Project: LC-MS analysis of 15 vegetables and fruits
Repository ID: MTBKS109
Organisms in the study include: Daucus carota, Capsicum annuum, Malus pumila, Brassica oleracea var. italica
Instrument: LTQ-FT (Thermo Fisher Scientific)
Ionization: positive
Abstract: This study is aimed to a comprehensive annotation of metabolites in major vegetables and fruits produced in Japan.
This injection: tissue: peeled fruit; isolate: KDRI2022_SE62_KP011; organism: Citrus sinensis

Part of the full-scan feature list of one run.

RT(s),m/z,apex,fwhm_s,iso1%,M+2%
825,723.193,4.1e5,38,24,-
825,259.165,2.1e5,14,-,-
825,472.202,2.1e5,14,-,-
828,517.224,3.5e5,17,-,-
828,712.198,1.3e5,23,-,-
838,677.019,6.8e5,22,-,-
838,614.314,3.6e5,26,-,-
838,962.246,3.1e5,25,-,-
841,287.196,1.3e7,15,15,-
841,144.102,2.3e6,18,6,-
841,750.204,4.8e5,25,-,-
841,612.646,3.8e5,29,-,-
841,748.644,3.6e5,22,-,-
841,847.061,2.2e5,29,-,-
841,615.791,2.0e5,22,-,-
844,673.221,6.0e5,25,-,-
844,614.738,5.5e5,25,-,-
844,843.095,4.1e5,22,-,-
844,671.965,3.4e5,25,-,-
844,674.484,3.0e5,25,-,-
844,613.690,2.9e5,22,-,-
844,839.166,1.8e5,29,-,-
847,959.685,2.1e5,29,-,-
850,314.159,4.4e6,11,17,-
850,308.091,2.6e6,11,-,-
850,634.217,1.7e6,11,-,-
850,739.249,1.6e6,11,35,-
850,337.076,9.6e5,14,-,-
850,613.155,2.8e5,11,-,-
850,307.083,1.5e5,11,-,-
854,460.201,8.9e5,18,-,-
854,650.206,3.3e5,18,-,-
854,555.094,1.9e5,15,-,-
865,353.170,3.3e5,19,-,-
873,723.194,2.2e5,50,30,-
896,492.173,3.1e5,31,-,-
901,381.079,8.6e5,61,14,-
901,702.264,2.5e5,45,28,-
904,360.149,1.2e6,50,13,4
904,589.068,3.6e5,31,25,-
904,751.132,1.5e5,31,-,-
915,230.990,4.1e5,68,-,-
919,409.018,1.7e5,96,-,-
924,438.979,3.1e5,68,-,-
924,437.971,2.2e5,51,-,-
928,210.060,4.1e5,57,8,-
932,193.034,5.9e5,45,6,-
932,234.060,2.5e5,45,-,-
932,631.006,2.0e5,53,28,-
932,372.113,1.5e5,34,-,-
1162,524.196,3.0e5,101,26,-
1228,308.090,2.6e6,13,-,-
1232,337.076,5.3e5,17,13,-
1232,372.113,1.8e5,22,-,-
1232,673.221,1.8e5,31,-,-
1232,675.750,1.7e5,31,-,-
1232,677.022,1.4e5,31,-,-
1236,193.034,1.6e6,16,-,-
1236,234.060,6.6e5,16,-,-
1236,210.060,2.9e5,21,-,-
1236,437.972,1.8e5,22,-,-
1236,385.060,1.3e5,13,-,-
1240,438.979,1.4e5,22,-,-
1245,374.107,2.2e5,27,15,-
1245,409.018,1.4e5,22,-,-
1258,506.186,3.5e5,22,19,-
1263,314.159,2.6e6,22,17,3
1263,524.196,1.8e5,45,25,-
1275,534.165,1.3e5,27,-,-
1284,307.083,3.0e5,22,22,-
1284,613.158,1.8e5,18,-,-
1311,534.164,1.3e5,24,21,-
1424,245.076,1.4e5,19,-,-
1426,739.249,2.3e6,14,31,10
1426,756.275,5.4e5,14,31,8
1426,607.207,1.9e5,9,-,-
1428,870.342,5.4e5,13,39,11
1437,648.234,1.6e5,13,-,-
1437,474.217,1.5e5,24,19,-
1440,384.222,2.6e5,24,20,-
1440,382.206,2.4e5,24,18,-
1452,289.091,1.8e5,21,-,-
1466,434.201,5.0e5,18,21,-
1466,182.081,3.9e5,22,-,-
1466,448.180,3.0e5,18,-,-
1466,432.186,2.9e5,22,16,-
1466,524.196,2.4e5,22,24,-
1470,369.129,2.1e5,17,-,-
1478,367.186,1.7e5,35,21,-
1495,268.104,1.9e6,18,9,-
1515,505.248,5.7e5,12,22,-
1515,270.154,3.8e5,18,11,-
1515,503.233,2.1e5,12,-,-
1515,253.128,2.1e5,18,12,-
1515,298.185,1.3e5,18,-,-
1518,268.139,1.9e5,20,7,-
1518,296.170,1.6e5,23,-,-
1533,353.170,1.1e6,19,17,-
1533,284.098,3.1e5,19,-,-
1546,538.126,1.6e5,32,26,12
1549,781.259,2.3e5,32,35,8
1552,446.151,1.4e5,15,-,-
1561,284.134,1.9e5,20,11,-
1573,367.186,9.8e5,16,20,-
1585,781.259,4.1e5,21,33,-
1585,798.284,1.8e5,21,33,-
1593,538.127,4.3e5,18,-,-
1612,286.092,1.9e5,21,-,-
1728,624.285,1.4e5,35,32,-
1737,427.207,3.9e5,38,-,-
1737,458.201,2.7e5,46,20,-
1753,460.180,1.9e6,29,23,5
1753,772.336,9.7e5,21,39,10
1753,504.207,1.4e5,26,-,-
1758,166.086,1.0e6,23,9,-
1758,207.112,4.3e5,23,12,-
1758,675.751,1.8e5,29,-,-
1758,673.221,1.7e5,29,-,-
1758,677.022,1.7e5,34,-,-
1758,614.740,1.3e5,34,-,-
1763,547.249,8.2e5,23,24,-
1763,382.170,2.9e5,34,-,-
1763,518.222,1.9e5,18,-,-
1776,312.129,2.2e5,17,-,-
1789,412.146,4.9e5,22,17,-
1801,574.198,2.0e5,28,23,-
1822,220.118,2.1e5,26,9,-
1850,307.102,1.8e5,30,11,-
1866,497.212,7.5e5,33,25,-
1880,511.228,2.8e5,32,26,6
1902,476.158,1.2e6,24,24,6
1922,412.146,1.4e6,21,19,3
1927,757.217,6.6e5,21,40,-
1946,474.172,1.7e5,35,24,-
1965,298.096,4.8e5,16,-,-
1978,413.141,1.3e5,22,16,-
1999,331.175,1.4e5,41,16,-
2007,403.196,1.3e5,19,25,-
2019,462.233,2.8e5,29,25,-
2019,366.212,1.7e5,32,22,-
2023,553.275,4.5e5,17,-,-
2028,562.158,1.8e5,20,30,-
2032,265.143,5.9e5,29,16,-
2032,554.293,4.9e5,20,28,-
2036,649.295,3.7e6,22,37,9
2036,955.392,2.1e5,17,53,-
2039,246.123,1.6e5,18,-,-
2039,409.187,1.3e5,18,-,-
2043,205.097,1.5e6,22,13,-
2043,188.070,2.2e5,22,-,-
2043,607.245,1.3e5,17,-,-
2045,519.160,2.0e5,15,-,-
2045,757.218,1.4e5,24,-,-
2050,499.228,5.2e5,16,25,-
2050,620.200,3.1e5,16,-,-
2059,589.270,4.6e5,22,45,-
2059,462.232,3.0e5,22,-,-
2059,312.165,2.4e5,22,-,-
2059,427.195,1.9e5,26,-,-
2059,739.339,1.8e5,18,-,-
2063,773.212,2.8e6,22,37,12
2063,709.352,1.4e5,22,-,-
2063,445.206,1.3e5,22,-,-
2063,559.285,1.3e5,18,-,-
2068,727.206,7.0e5,16,37,-
2072,265.154,5.8e6,29,15,1
2072,177.054,1.4e5,29,-,-
2075,426.750,6.3e5,14,38,-
2075,529.301,6.3e5,10,-,-
2075,645.872,1.8e5,13,-,-
2078,613.175,2.4e5,28,31,-
2078,645.623,1.3e5,13,101,-
2101,1033.302,1.8e5,19,47,-
2115,611.160,1.7e6,23,31,8
2115,312.165,2.6e5,22,11,-
2115,340.196,2.5e5,27,16,-
2124,367.160,1.6e5,29,-,-
2132,439.144,7.4e5,27,19,4
2132,456.171,3.8e5,27,21,-
2132,393.102,1.6e5,27,-,-
2139,484.202,1.7e5,27,24,-
2147,493.192,2.9e5,22,22,-
2147,605.242,1.5e5,20,-,-
2152,312.165,2.1e5,24,13,-
2157,757.218,7.2e5,24,36,11
2157,390.175,3.9e5,24,18,-
2162,584.255,2.2e5,24,24,-
2162,767.273,2.0e5,20,34,30
2162,418.206,1.5e5,24,19,-
2167,727.207,7.7e5,19,37,10
2167,871.249,2.5e5,14,34,-
2176,392.191,1.4e5,22,-,-
2180,387.092,5.6e5,43,17,4
2180,401.107,1.6e5,41,-,-
2183,816.482,2.1e5,17,-,-
2183,464.192,1.4e5,21,-,-
2188,787.228,3.1e6,21,40,12
2197,312.165,4.4e5,22,12,-
2197,817.239,3.5e5,18,42,-
2197,589.270,1.8e5,18,25,-
2210,401.180,5.4e5,20,22,-
2210,401.107,3.1e5,23,25,-
2214,759.233,3.0e5,18,41,-
2225,595.165,2.5e7,21,30,8
2225,1189.327,3.4e5,15,62,24
2225,577.155,3.2e5,18,20,-
2225,677.021,1.4e5,50,-,-
2225,673.220,1.3e5,40,-,-
2225,675.750,1.3e5,50,-,-
2235,764.244,1.7e5,18,-,-
2242,581.186,5.4e6,21,30,7
2242,743.238,5.3e6,21,37,11
2242,760.265,1.3e6,21,37,10
2242,435.128,9.8e5,21,23,-
2242,889.298,4.6e5,15,40,-
2242,273.076,2.0e5,21,18,-
2242,727.246,1.3e5,15,-,-
2246,853.239,1.6e5,14,-,-
2250,307.176,1.0e6,23,15,-
2252,757.218,1.4e5,19,35,17
2261,741.222,6.2e5,19,36,-
2276,314.105,6.5e5,19,16,-
2276,489.196,2.9e5,34,26,-
2276,773.212,1.7e5,19,39,-
2276,802.294,1.5e5,19,37,-
2279,716.294,1.7e5,14,-,-
2283,385.185,3.3e5,23,21,-
2283,538.195,2.8e5,19,26,-
2299,625.176,7.9e5,22,29,-
2299,513.196,7.2e5,21,26,9
2299,548.234,2.4e5,26,24,-
2312,475.217,3.1e5,23,-,-
2316,321.192,3.2e5,18,15,-
2319,476.176,2.6e5,23,19,-
2319,387.092,1.4e5,34,-,-
2326,463.217,1.9e5,20,20,-
2326,481.132,1.6e5,31,26,-
2331,627.192,2.0e6,23,32,7
2335,741.222,1.4e5,16,28,-
2339,225.076,3.1e5,23,11,-
2339,231.113,1.9e5,20,-,-
2342,617.306,9.4e5,16,36,10
2342,534.218,1.4e5,23,29,-
2346,387.201,2.5e6,17,22,3
2346,773.395,7.6e5,17,44,12
2346,404.228,5.5e5,17,22,-
2346,432.259,5.2e5,20,25,-
2346,225.148,3.1e5,17,13,-
2346,595.166,2.7e5,28,33,-
2346,549.254,1.8e5,16,23,-
2346,207.138,1.8e5,20,-,-
2346,475.217,1.6e5,20,36,-
2348,790.421,1.4e5,17,-,-
2351,547.238,5.0e5,21,26,-
2355,757.218,5.6e5,17,39,10
2360,611.197,4.4e6,17,31,8
2360,506.201,1.4e6,20,27,5
2360,773.250,7.3e5,17,44,12
2360,790.276,6.5e5,17,42,10
2360,465.139,2.4e5,17,20,-
2360,488.192,1.7e5,20,-,-
2360,572.234,1.4e5,20,-,-
2372,401.107,8.6e5,32,18,-
2372,787.228,2.7e5,14,33,14
2372,511.202,1.5e5,20,23,-
2372,418.134,1.4e5,36,19,-
2374,589.248,2.8e5,20,31,-
2374,627.201,1.3e5,20,35,-
2377,610.270,1.5e5,19,-,-
2377,352.160,1.4e5,21,15,-
2391,829.238,5.2e5,18,39,11
2391,521.129,5.1e5,18,28,-
2391,520.217,4.9e5,18,33,6
2391,846.265,4.2e5,18,41,12
2391,667.186,4.1e5,18,32,8
2391,683.181,2.0e5,18,34,-
2394,500.169,6.7e5,19,24,-
2406,422.201,2.1e5,20,-,-
2410,331.175,4.6e5,23,19,-
2425,307.102,2.0e5,22,14,-
2425,489.212,2.0e5,22,43,-
2428,767.202,2.6e5,19,36,-
2432,547.238,2.7e5,19,25,-
2436,511.202,1.9e5,24,24,-
2439,274.144,1.8e5,24,16,-
2445,595.165,1.3e6,29,31,8
2449,741.222,7.2e5,20,35,11
2449,561.218,2.8e5,38,28,10
2449,506.201,2.7e5,20,24,-
2449,942.354,2.6e5,20,49,-
2449,340.160,2.0e5,27,15,-
2454,692.218,2.6e5,14,32,-
2459,559.229,2.0e5,17,-,-
2463,771.235,9.9e5,16,41,-
2470,859.250,4.5e6,17,41,13
2470,697.197,1.2e6,17,33,11
2470,876.277,9.5e5,17,43,12
2470,551.140,6.0e5,17,27,-
2470,871.250,5.3e5,20,42,13
2470,713.192,4.7e5,17,36,-
2470,387.201,2.4e5,17,20,-
2470,619.259,1.5e5,17,36,-
2476,465.139,1.7e5,23,23,-
2479,917.292,6.2e6,19,44,15
2479,755.239,2.1e6,19,36,11
2479,934.320,1.3e6,19,43,12
2479,611.197,1.1e6,23,32,8
2479,609.181,1.1e6,19,34,-
2479,899.282,1.6e5,16,38,-
2483,573.244,2.3e5,16,34,-
2483,724.632,1.9e5,13,-,-
2483,724.380,1.4e5,13,121,-
2496,565.155,6.2e6,18,29,7
2496,579.171,5.5e5,18,31,-
2496,741.222,3.9e5,18,40,15
2496,561.217,3.8e5,18,25,-
2500,597.181,2.0e6,18,31,8
2504,356.188,4.7e6,19,22,-
2504,358.181,1.5e5,16,-,-
2508,702.351,3.1e5,16,-,-
2508,338.178,2.4e5,19,-,-
2508,690.315,1.6e5,12,-,-
2508,633.239,1.6e5,28,32,-
2515,542.253,4.3e6,22,29,9
2520,599.197,5.8e5,14,27,-
2520,624.269,1.8e5,17,32,-
2525,773.249,1.8e5,21,-,-
2530,549.124,1.7e5,49,25,6
2533,657.239,1.9e5,23,35,-
2533,675.248,1.8e5,23,31,-
2536,473.201,4.7e5,23,25,5
2540,595.165,3.5e5,22,32,-
2544,611.160,1.9e6,20,30,8
2544,592.203,3.4e5,20,31,-
2544,678.259,1.7e5,20,32,-
2552,579.171,2.7e5,21,27,-
2552,633.238,2.5e5,24,35,11
2556,415.232,6.6e6,24,25,4
2556,829.457,9.3e5,16,47,-
2556,460.290,1.6e5,24,26,-
2556,253.180,1.3e5,24,-,-
2564,385.185,5.3e5,19,23,-
2564,471.202,2.2e5,26,33,-
2564,475.217,1.5e5,16,-,-
2578,579.171,3.2e5,17,30,-
2578,518.260,2.4e5,21,24,-
2582,473.201,4.4e6,21,25,5
2582,490.228,6.3e5,17,-,-
2582,945.397,4.0e5,17,47,19
2582,503.189,2.1e5,14,-,-
2582,455.190,1.7e5,17,-,-
2582,495.184,1.3e5,24,24,-
2592,469.182,1.4e5,19,-,-
2600,491.227,7.7e5,19,29,6
2600,433.113,2.1e5,34,21,-
2604,455.207,1.4e5,15,-,-
2608,512.228,4.2e6,26,31,6
2608,668.291,2.4e6,30,37,10
2608,489.212,6.9e5,26,30,-
2608,393.190,6.1e5,26,23,-
2608,633.254,2.9e5,22,37,17
2608,673.232,2.2e5,34,-,-
2608,696.323,1.8e5,26,-,-
2608,677.021,1.5e5,23,-,-
2608,651.265,1.4e5,26,-,-
2608,712.318,1.4e5,26,36,-
2608,678.225,1.3e5,22,61,-
2612,471.201,1.1e7,26,29,-
2612,941.395,6.3e5,22,55,22
2612,434.217,3.8e5,26,27,-
2612,530.238,3.0e5,26,-,-
2616,415.232,5.2e5,42,25,-
2616,1318.553,1.8e5,26,74,33
2620,709.197,1.9e6,18,37,10
2620,531.243,1.9e6,18,29,6
2620,576.301,2.3e5,18,-,-
2623,499.218,1.4e5,27,-,-
2626,374.144,2.1e5,24,-,-
2640,603.280,2.3e5,18,41,-
2644,417.175,6.4e5,22,21,-
2652,496.202,3.7e5,22,23,-
2652,393.102,3.5e5,22,19,-
2652,411.113,3.3e5,22,18,-
2652,815.224,1.7e5,32,35,11
2652,269.138,1.7e5,18,16,-
2655,845.233,1.4e5,32,47,-
2658,778.284,2.8e5,17,39,-
2658,415.232,2.1e5,18,20,-
2662,473.202,2.9e5,21,25,-
2669,501.231,1.4e5,26,21,-
2673,595.166,5.1e5,18,33,-
2673,655.188,1.3e5,15,-,-
2678,581.186,3.6e7,21,31,8
2678,727.245,2.7e6,18,38,11
2678,435.129,7.1e5,21,26,-
2678,419.134,5.5e5,21,21,-
2678,873.302,4.2e5,15,-,-
2678,273.076,3.1e5,21,14,-
2678,1178.395,2.5e5,21,65,-
2678,475.217,2.2e5,39,-,-
